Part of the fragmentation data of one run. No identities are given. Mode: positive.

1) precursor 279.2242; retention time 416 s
Mz = [96.085,96.091,102.058,103.016,105.070,107.084,108.079,111.037,117.940,127.034,143.041,149.051,171.044,171.110,176.992,189.044,189.097,190.041]
rel = [20,19,27,20,28,36,32,30,24,23,23,19,33,33,24,100,17,40]

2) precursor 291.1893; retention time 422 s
Mz = [105.050,107.045,107.051,107.071,107.078,107.084,107.091,115.983,132.086,142.078,145.092,145.100,145.107,146.088,146.096,152.121,161.125,161.133,171.110,171.118,177.144,177.152,177.161,189.106,198.083,198.092,249.160,249.170]
rel = [47,53,53,65,89,85,53,58,53,47,67,100,65,51,49,55,55,58,64,55,53,85,64,65,64,69,47,64]

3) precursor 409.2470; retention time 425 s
Mz = [95.073,95.079,95.085,95.091,97.027,97.033,107.051,107.084,109.105,111.117,119.081,121.057,123.085,127.112,133.103,165.083,175.062,185.084,209.101]
rel = [28,82,100,55,41,42,41,67,86,29,52,48,28,67,31,62,34,27,30]

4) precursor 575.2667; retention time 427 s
Mz = [119.081,141.051,161.085,387.234,411.652,411.678,411.755,457.199]
rel = [65,33,36,100,44,47,42,72]

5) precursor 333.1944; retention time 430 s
Mz = [98.056,102.122,105.070,107.091,109.098,111.070,119.067,121.057,121.099,135.089,150.091,167.105,173.085,187.154,191.093,206.154,218.113,221.087,226.121]
rel = [36,45,67,60,64,33,52,100,39,48,43,76,36,46,52,34,51,39,46]

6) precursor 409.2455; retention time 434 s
Mz = [95.079,95.085,96.079,96.085,96.091,99.071,99.077,99.084,99.090,107.078,107.084,107.091,107.097,109.098,109.105,118.078,118.085,121.057,121.064,121.071,123.071,123.078,149.082,149.089,149.097,167.096,167.105,167.113]
rel = [70,57,53,95,75,56,98,95,52,48,100,99,47,51,47,43,49,77,83,61,43,54,50,68,46,59,88,65]

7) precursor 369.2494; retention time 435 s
Mz = [95.079,95.085,97.065,99.065,99.071,99.077,99.084,99.090,107.078,107.084,107.091,109.058,109.098,109.105,109.111,115.000,115.007,119.074,119.081,119.088,125.087,125.094,133.096,133.103,133.110,134.087,134.094,178.983]
rel = [32,39,27,34,78,100,88,50,30,42,27,28,35,47,31,27,28,40,54,38,31,34,29,39,30,25,25,25]

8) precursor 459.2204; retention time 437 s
Mz = [107.084,119.081,121.057,122.066,123.085,123.113,149.089,157.096,167.064,171.110,182.990,183.050,184.997,199.103,205.080,299.141,411.652,411.678,411.755,459.225]
rel = [66,59,63,35,100,29,32,34,83,36,33,58,29,92,35,65,49,47,44,42]

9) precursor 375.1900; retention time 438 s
Mz = [100.041,100.047,105.050,106.068,107.078,107.084,107.091,113.027,113.033,117.045,135.111,135.118,136.050,136.057,136.065,136.072,165.026,165.034,173.127,211.071,211.080,279.154,279.165,336.290,358.157,358.169,358.181,375.194]
rel = [37,38,32,34,44,52,31,35,31,33,33,31,55,100,92,47,31,29,34,37,33,34,36,33,37,47,48,58]

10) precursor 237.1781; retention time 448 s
Mz = [95.079,95.085,105.030,105.076,106.068,107.084,111.077,119.081,121.099,122.101,128.059,131.081,133.074,142.078,145.061,163.066]
rel = [37,41,76,53,71,62,83,57,90,56,57,100,58,60,59,56]

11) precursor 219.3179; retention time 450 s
Mz = [95.079,95.085,95.091,105.070,107.091,116.051,117.066,119.053,119.081,121.099,131.081,135.081,135.111,142.078,148.083,149.012,156.095,157.088,159.124,171.044]
rel = [28,38,25,100,28,20,17,19,23,34,20,46,17,17,18,18,18,17,20,21]

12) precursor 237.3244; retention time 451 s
Mz = [95.079,95.085,97.096,97.102,102.128,105.037,105.043,105.050,107.078,107.084,107.091,121.092,123.043,123.050,131.081,131.088,156.102,157.096,157.104,158.060,158.068,165.067,165.075,171.035,171.044,201.044,203.093,203.102]
rel = [46,54,58,44,52,48,100,96,62,83,50,46,48,54,65,69,44,56,67,58,50,48,42,58,54,54,60,44]

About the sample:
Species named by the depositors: Fungi
Acquired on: micrOTOF
Preparation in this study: Crude extracts of fungal pure cultures analysed by UPLC-HR-ESI-MS/MS on a micrOTOF instrument.
Sample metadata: material: crude extract of pure culture; method: UPLC-HR-ESI-MS/MS micrOTOF; setting: root endosphere of plants, Europe
Project: Metabolomics-based chemotaxonomy of root endophytic fungi - UPLC-HR-ESI-MS/MS dataset
